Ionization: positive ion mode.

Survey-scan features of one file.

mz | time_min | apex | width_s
84.044 | 0.69 | 2.3e3 | 3
112.979 | 0.71 | 3.8e3 | 12
241.156 | 0.71 | 3.2e3 | 4
216.086 | 0.71 | 2.5e3 | 4
215.092 | 0.72 | 6.8e3 | 133
255.000 | 0.72 | 4.1e3 | 4
185.560 | 0.72 | 3.1e3 | 15
218.974 | 0.72 | 2.3e3 | 3
357.081 | 0.74 | 2.9e3 | 18
263.928 | 0.74 | 2.3e3 | 10
147.988 | 0.75 | 2.6e3 | 15
275.990 | 0.75 | 2.2e3 | 2
239.969 | 0.75 | 2.8e3 | 6
271.920 | 0.75 | 2.2e3 | 4
272.933 | 0.76 | 3.0e3 | 4
231.910 | 0.76 | 2.7e3 | 7
279.907 | 0.76 | 2.3e3 | 8
216.083 | 0.76 | 2.2e3 | 2
307.908 | 0.76 | 2.1e3 | 14
173.001 | 0.78 | 3.8e3 | 24
274.965 | 0.78 | 3.3e3 | 12
206.048 | 0.79 | 8.1e3 | 5
255.000 | 0.79 | 3.5e3 | 5
236.989 | 0.79 | 2.6e3 | 4
216.089 | 0.79 | 2.6e3 | 6
218.980 | 0.82 | 2.9e3 | 4
181.025 | 0.82 | 9.3e3 | 4
258.133 | 0.82 | 3.5e3 | 4
203.008 | 0.83 | 1.3e4 | 2
213.511 | 0.83 | 2.3e3 | 6
192.007 | 0.83 | 2.5e3 | 4
171.535 | 0.84 | 8.4e3 | 6
313.051 | 0.84 | 7.4e3 | 6
346.022 | 0.84 | 4.6e3 | 6
162.530 | 0.84 | 4.6e3 | 6
412.980 | 0.84 | 3.6e3 | 6
388.068 | 0.84 | 3.5e3 | 5
210.020 | 0.84 | 2.9e3 | 6
346.018 | 0.84 | 4.3e3 | 6
347.038 | 0.84 | 4.3e3 | 6
380.995 | 0.84 | 3.0e3 | 6
180.540 | 0.84 | 2.9e3 | 5
196.988 | 0.84 | 2.7e3 | 5
397.004 | 0.84 | 2.5e3 | 4
152.057 | 0.85 | 7.3e3 | 9
405.058 | 0.85 | 2.3e3 | 5
464.098 | 0.85 | 3.4e3 | 3
251.084 | 0.86 | 3.5e3 | 3
283.024 | 0.87 | 6.7e3 | 5
121.064 | 0.87 | 2.9e3 | 4
301.076 | 0.87 | 2.7e3 | 9
95.049 | 0.87 | 1.2e4 | 5
204.061 | 0.87 | 5.1e3 | 2
349.986 | 0.87 | 4.9e3 | 5
317.998 | 0.87 | 4.5e3 | 3
401.099 | 0.87 | 3.2e3 | 3
239.969 | 0.87 | 2.4e3 | 3
91.054 | 0.88 | 8.9e3 | 4
258.130 | 0.88 | 3.5e3 | 8
367.993 | 0.88 | 2.1e3 | 4
409.021 | 0.89 | 2.3e3 | 4
255.000 | 0.90 | 3.4e3 | 3
274.965 | 0.90 | 2.6e3 | 3
231.910 | 0.90 | 2.5e3 | 3
189.521 | 0.92 | 4.7e3 | 6
189.007 | 0.92 | 4.0e3 | 3
323.084 | 0.92 | 2.1e3 | 7
344.059 | 0.93 | 1.2e4 | 6
360.025 | 0.93 | 1.1e4 | 5
132.102 | 0.93 | 8.8e3 | 3
419.060 | 0.93 | 6.7e3 | 6
304.066 | 0.93 | 5.7e3 | 6
180.516 | 0.93 | 4.3e3 | 6
378.035 | 0.93 | 4.0e3 | 7
300.004 | 0.93 | 2.6e3 | 3
276.072 | 0.93 | 2.5e3 | 5
216.053 | 0.93 | 1.1e4 | 3
86.096 | 0.93 | 6.6e3 | 3
443.975 | 0.93 | 3.0e3 | 7
457.993 | 0.93 | 2.0e3 | 5
275.987 | 0.96 | 2.2e3 | 3
279.907 | 0.96 | 2.1e3 | 4
165.050 | 0.97 | 4.0e3 | 3
274.965 | 0.97 | 3.3e3 | 4
231.907 | 0.97 | 3.1e3 | 14
258.133 | 0.97 | 2.9e3 | 4
236.992 | 0.98 | 2.9e3 | 5
218.974 | 0.98 | 2.2e3 | 3
357.076 | 0.98 | 2.7e3 | 6
200.076 | 1.00 | 3.5e3 | 3
259.114 | 1.00 | 2.4e3 | 3
86.096 | 1.01 | 1.3e4 | 3
300.005 | 1.01 | 6.3e3 | 3
234.065 | 1.01 | 4.6e3 | 3
233.046 | 1.01 | 4.4e3 | 4
229.087 | 1.01 | 3.8e3 | 3
301.141 | 1.01 | 3.4e3 | 2
318.017 | 1.01 | 3.2e3 | 4
319.153 | 1.01 | 3.1e3 | 2
343.065 | 1.01 | 2.7e3 | 4
238.039 | 1.01 | 2.6e3 | 3
470.188 | 1.01 | 2.3e3 | 3
247.096 | 1.01 | 2.1e3 | 4
360.181 | 1.01 | 2.1e3 | 3
275.090 | 1.01 | 7.2e3 | 3
359.041 | 1.01 | 5.3e3 | 4
347.149 | 1.01 | 5.2e3 | 2
327.053 | 1.01 | 4.2e3 | 5
292.083 | 1.01 | 3.4e3 | 4
217.059 | 1.01 | 2.2e3 | 3
432.240 | 1.01 | 2.2e3 | 2
141.000 | 1.02 | 1.3e4 | 27
198.941 | 1.02 | 1.1e4 | 1
77.039 | 1.02 | 1.1e4 | 1
194.154 | 1.02 | 1.0e4 | 6
100.113 | 1.02 | 6.1e3 | 2
424.047 | 1.02 | 5.4e3 | 3
368.847 | 1.02 | 4.9e3 | 2
428.002 | 1.02 | 3.9e3 | 1
101.950 | 1.02 | 2.3e3 | 37
132.903 | 1.02 | 2.2e3 | 200
165.047 | 1.03 | 3.8e3 | 19
385.126 | 1.04 | 2.8e3 | 3
613.158 | 1.05 | 5.6e3 | 5
484.117 | 1.05 | 2.8e3 | 3
250.080 | 1.05 | 2.6e3 | 4
301.076 | 1.05 | 2.1e3 | 27
326.057 | 1.06 | 1.2e4 | 4
308.083 | 1.06 | 4.0e3 | 4
172.999 | 1.06 | 3.5e3 | 3
345.030 | 1.06 | 4.9e3 | 4
357.080 | 1.06 | 3.2e3 | 5
258.133 | 1.07 | 2.8e3 | 10
255.000 | 1.07 | 3.9e3 | 5
231.910 | 1.07 | 3.4e3 | 5
182.985 | 1.07 | 2.9e3 | 149
236.992 | 1.07 | 2.8e3 | 5
271.920 | 1.07 | 2.8e3 | 4
230.889 | 1.08 | 2.6e3 | 47
236.986 | 1.08 | 2.6e3 | 4
239.969 | 1.10 | 3.6e3 | 2
271.916 | 1.11 | 2.5e3 | 4
282.907 | 1.11 | 2.5e3 | 14
216.089 | 1.13 | 2.7e3 | 3
279.907 | 1.13 | 2.3e3 | 8
239.966 | 1.14 | 3.8e3 | 4
254.997 | 1.15 | 3.8e3 | 4
282.903 | 1.16 | 2.8e3 | 3
218.974 | 1.16 | 2.8e3 | 12
173.930 | 1.16 | 2.3e3 | 79
258.130 | 1.17 | 2.3e3 | 6
231.907 | 1.17 | 3.7e3 | 14
130.017 | 1.18 | 3.8e3 | 46
195.962 | 1.19 | 4.6e3 | 47
275.990 | 1.19 | 2.6e3 | 4
200.996 | 1.21 | 2.7e3 | 95
158.962 | 1.22 | 5.1e3 | 30
241.995 | 1.22 | 2.4e3 | 7
289.926 | 1.22 | 6.3e3 | 72
307.908 | 1.22 | 2.4e3 | 45
112.007 | 1.23 | 2.6e3 | 77
255.000 | 1.24 | 3.8e3 | 2
111.010 | 1.24 | 2.4e3 | 79
231.910 | 1.25 | 3.6e3 | 2
136.061 | 1.26 | 1.0e4 | 5
290.086 | 1.26 | 6.0e3 | 5
242.002 | 1.26 | 2.3e3 | 3
275.987 | 1.26 | 2.9e3 | 15
279.907 | 1.26 | 2.6e3 | 4
220.169 | 1.27 | 2.6e3 | 16
239.966 | 1.28 | 3.9e3 | 4
236.986 | 1.28 | 2.7e3 | 3
218.151 | 1.29 | 1.0e4 | 24
357.080 | 1.30 | 3.3e3 | 10
241.995 | 1.30 | 2.8e3 | 4
271.920 | 1.33 | 2.8e3 | 11
216.083 | 1.33 | 2.6e3 | 2
239.966 | 1.33 | 3.8e3 | 1
255.000 | 1.34 | 3.8e3 | 5
308.955 | 1.35 | 3.1e3 | 24
173.001 | 1.36 | 3.7e3 | 33
218.974 | 1.36 | 2.5e3 | 15
158.960 | 1.37 | 4.7e3 | 4
272.933 | 1.37 | 4.5e3 | 31
239.969 | 1.37 | 4.7e3 | 13
171.993 | 1.37 | 3.6e3 | 88
357.076 | 1.38 | 3.1e3 | 11
220.169 | 1.38 | 2.7e3 | 7
325.920 | 1.39 | 2.9e3 | 47
231.907 | 1.39 | 3.9e3 | 5
216.083 | 1.39 | 2.3e3 | 2
236.992 | 1.40 | 2.7e3 | 3
279.907 | 1.41 | 2.3e3 | 6
165.047 | 1.42 | 3.2e3 | 11
230.892 | 1.46 | 2.1e3 | 4
284.099 | 1.48 | 9.2e3 | 6
574.162 | 1.48 | 6.1e3 | 4
322.054 | 1.48 | 5.4e3 | 7
368.052 | 1.48 | 2.5e3 | 7
193.005 | 1.48 | 4.5e3 | 7
237.989 | 1.48 | 3.5e3 | 6
135.030 | 1.48 | 2.4e3 | 6
119.035 | 1.49 | 4.1e3 | 6
370.028 | 1.49 | 2.6e3 | 6
337.061 | 1.49 | 2.0e3 | 6
159.027 | 1.49 | 1.0e4 | 7
412.079 | 1.49 | 7.3e3 | 6
371.051 | 1.49 | 7.1e3 | 6
483.000 | 1.49 | 3.8e3 | 7
229.155 | 1.49 | 3.7e3 | 5
154.021 | 1.49 | 2.3e3 | 5
388.044 | 1.49 | 2.2e3 | 7
429.068 | 1.50 | 5.5e3 | 6
269.086 | 1.50 | 4.8e3 | 6
258.130 | 1.50 | 3.4e3 | 13
271.916 | 1.50 | 2.1e3 | 5
198.942 | 1.52 | 1.2e4 | 2
285.104 | 1.52 | 1.1e4 | 2
77.039 | 1.52 | 1.1e4 | 1
318.879 | 1.52 | 9.5e3 | 1
88.024 | 1.52 | 9.0e3 | 1
350.834 | 1.52 | 6.8e3 | 2
100.112 | 1.52 | 6.1e3 | 1
491.829 | 1.52 | 5.5e3 | 1
368.847 | 1.52 | 5.1e3 | 2
467.022 | 1.52 | 3.3e3 | 2
358.932 | 1.52 | 3.1e3 | 2
101.950 | 1.52 | 2.6e3 | 23
621.120 | 1.52 | 2.3e3 | 5
165.981 | 1.52 | 2.2e3 | 1
256.950 | 1.52 | 2.0e3 | 3
231.907 | 1.55 | 3.5e3 | 3
282.907 | 1.55 | 2.8e3 | 6
220.169 | 1.56 | 2.6e3 | 6
325.916 | 1.57 | 2.7e3 | 5
208.943 | 1.57 | 2.6e3 | 60
254.997 | 1.58 | 4.2e3 | 10
275.987 | 1.58 | 2.9e3 | 10
236.992 | 1.59 | 2.6e3 | 2
241.999 | 1.59 | 2.6e3 | 3
271.920 | 1.59 | 2.5e3 | 4
230.889 | 1.59 | 2.4e3 | 11
258.979 | 1.62 | 2.5e3 | 67
231.907 | 1.63 | 3.7e3 | 5
279.907 | 1.63 | 2.5e3 | 4
322.971 | 1.66 | 2.0e3 | 52
216.089 | 1.67 | 2.6e3 | 5
130.017 | 1.68 | 4.1e3 | 48
325.919 | 1.68 | 2.9e3 | 19
157.104 | 1.68 | 2.2e3 | 3
254.997 | 1.68 | 4.5e3 | 8
271.916 | 1.69 | 2.4e3 | 4
162.008 | 1.69 | 6.0e3 | 103
185.559 | 1.69 | 3.5e3 | 79
204.045 | 1.70 | 4.1e3 | 59
357.080 | 1.70 | 3.5e3 | 13
282.907 | 1.70 | 2.5e3 | 5
290.944 | 1.70 | 1.3e4 | 53
338.948 | 1.70 | 3.6e3 | 50
308.955 | 1.71 | 3.3e3 | 21
220.169 | 1.72 | 2.8e3 | 13
190.004 | 1.72 | 2.7e3 | 78
274.965 | 1.73 | 5.2e3 | 63
231.907 | 1.73 | 3.7e3 | 5
220.023 | 1.74 | 1.3e4 | 72
291.964 | 1.74 | 3.9e3 | 61
279.910 | 1.74 | 2.3e3 | 3
157.029 | 1.74 | 2.1e3 | 12
79.018 | 1.75 | 1.1e4 | 90
108.536 | 1.75 | 5.1e3 | 50
259.974 | 1.75 | 2.0e3 | 4
118.122 | 1.75 | 9.6e3 | 51
275.987 | 1.75 | 2.9e3 | 10
307.908 | 1.76 | 2.0e3 | 11
357.076 | 1.76 | 3.1e3 | 7
282.907 | 1.76 | 2.5e3 | 3
145.001 | 1.77 | 5.0e3 | 121
271.920 | 1.77 | 2.5e3 | 3
250.080 | 1.78 | 3.4e3 | 8
263.928 | 1.78 | 2.9e3 | 76
293.072 | 1.78 | 2.7e3 | 3
241.995 | 1.79 | 2.6e3 | 6
279.907 | 1.79 | 2.1e3 | 9
920.272 | 1.79 | 4.8e3 | 2
218.974 | 1.79 | 2.3e3 | 6
147.989 | 1.80 | 3.2e3 | 87
258.130 | 1.80 | 2.6e3 | 7
413.895 | 1.81 | 2.9e3 | 3
310.675 | 1.81 | 2.3e3 | 3
178.997 | 1.81 | 2.1e3 | 131
239.966 | 1.82 | 4.5e3 | 8
236.986 | 1.82 | 2.8e3 | 3
231.910 | 1.83 | 3.4e3 | 2
246.206 | 1.84 | 4.2e3 | 3
192.064 | 1.84 | 2.0e3 | 3
239.969 | 1.85 | 4.9e3 | 7
370.139 | 1.85 | 2.7e3 | 2
216.089 | 1.85 | 2.3e3 | 5
351.164 | 1.86 | 9.2e3 | 2
261.633 | 1.86 | 4.3e3 | 2
309.663 | 1.86 | 4.3e3 | 2
254.997 | 1.86 | 3.5e3 | 2
331.619 | 1.86 | 2.9e3 | 2
522.257 | 1.86 | 2.4e3 | 2
624.283 | 1.86 | 2.4e3 | 3
279.092 | 1.86 | 6.3e3 | 88
323.179 | 1.86 | 2.6e3 | 2
244.165 | 1.86 | 2.1e3 | 2
167.012 | 1.87 | 9.6e3 | 25
346.034 | 1.87 | 6.6e3 | 2
278.071 | 1.87 | 2.1e3 | 2
136.062 | 1.87 | 8.1e3 | 4
327.060 | 1.87 | 6.2e3 | 2
355.037 | 1.87 | 6.2e3 | 2
542.067 | 1.87 | 5.3e3 | 2
653.112 | 1.87 | 4.2e3 | 2
268.103 | 1.87 | 4.1e3 | 2
280.674 | 1.87 | 3.9e3 | 2
630.085 | 1.87 | 2.9e3 | 2
388.011 | 1.87 | 2.6e3 | 2
338.050 | 1.87 | 2.1e3 | 2
112.050 | 1.88 | 4.4e3 | 3
357.080 | 1.88 | 2.3e3 | 8
354.031 | 1.88 | 5.5e3 | 3
669.107 | 1.88 | 5.2e3 | 2
153.041 | 1.88 | 3.5e3 | 2
247.167 | 1.88 | 3.3e3 | 7
335.057 | 1.88 | 2.4e3 | 2
479.581 | 1.89 | 3.6e3 | 2
124.086 | 1.89 | 2.9e3 | 15
286.144 | 1.89 | 2.8e3 | 2
413.204 | 1.89 | 2.1e3 | 3
391.672 | 1.89 | 3.7e3 | 2
992.294 | 1.89 | 2.5e3 | 4
738.372 | 1.90 | 5.4e3 | 2
358.700 | 1.90 | 4.0e3 | 2
254.161 | 1.90 | 2.2e3 | 2
263.071 | 1.90 | 1.1e4 | 3
716.393 | 1.90 | 5.5e3 | 2
434.210 | 1.90 | 3.3e3 | 2
267.029 | 1.91 | 1.2e4 | 2
188.068 | 1.91 | 6.6e3 | 2
302.000 | 1.91 | 6.1e3 | 2
204.039 | 1.91 | 6.0e3 | 3
272.021 | 1.91 | 4.2e3 | 3
245.061 | 1.91 | 4.2e3 | 3
453.066 | 1.91 | 4.1e3 | 2
654.097 | 1.91 | 3.8e3 | 2
391.094 | 1.91 | 3.2e3 | 1
336.023 | 1.91 | 2.4e3 | 2
393.027 | 1.91 | 2.3e3 | 3
102.046 | 1.91 | 7.1e3 | 2
91.054 | 1.91 | 6.8e3 | 2
119.073 | 1.91 | 6.0e3 | 2
234.059 | 1.91 | 5.2e3 | 2
93.070 | 1.91 | 4.5e3 | 2
77.039 | 1.91 | 3.4e3 | 3
210.051 | 1.91 | 2.8e3 | 3
233.552 | 1.91 | 2.5e3 | 2
377.050 | 1.91 | 2.5e3 | 3
333.994 | 1.92 | 1.1e4 | 3
251.045 | 1.92 | 3.4e3 | 3
992.797 | 1.92 | 2.2e3 | 4
491.582 | 1.92 | 2.1e3 | 3
152.056 | 1.93 | 9.7e3 | 3
589.139 | 1.93 | 4.7e3 | 2
573.143 | 1.93 | 4.2e3 | 2
314.047 | 1.93 | 3.0e3 | 2
320.096 | 1.93 | 1.1e4 | 2
461.476 | 1.93 | 6.2e3 | 2
461.727 | 1.93 | 5.6e3 | 2
306.052 | 1.93 | 4.4e3 | 2
462.103 | 1.93 | 2.9e3 | 2
614.965 | 1.93 | 2.6e3 | 2
216.089 | 1.93 | 2.3e3 | 3
258.133 | 1.95 | 3.2e3 | 5
483.270 | 1.95 | 2.9e3 | 2
218.974 | 1.95 | 2.7e3 | 9
443.772 | 1.95 | 2.3e3 | 2
459.599 | 1.96 | 3.0e3 | 2
364.704 | 1.96 | 2.3e3 | 2
478.576 | 1.96 | 2.3e3 | 2
239.969 | 1.96 | 5.6e3 | 3
325.169 | 1.96 | 2.7e3 | 2
250.093 | 1.97 | 1.1e4 | 2
240.102 | 1.97 | 3.2e3 | 2
236.986 | 1.97 | 2.7e3 | 3
275.987 | 1.97 | 2.7e3 | 5
574.127 | 1.97 | 1.2e4 | 2
488.235 | 1.97 | 5.3e3 | 2
204.045 | 1.97 | 3.1e3 | 45
282.907 | 1.97 | 2.6e3 | 9
315.546 | 1.97 | 2.4e3 | 2
306.542 | 1.98 | 5.9e3 | 2
305.086 | 1.98 | 3.0e3 | 2
403.718 | 1.98 | 2.8e3 | 2
269.482 | 1.98 | 2.6e3 | 2
563.726 | 1.98 | 2.4e3 | 2
409.894 | 1.98 | 2.1e3 | 2
590.122 | 1.98 | 5.8e3 | 2
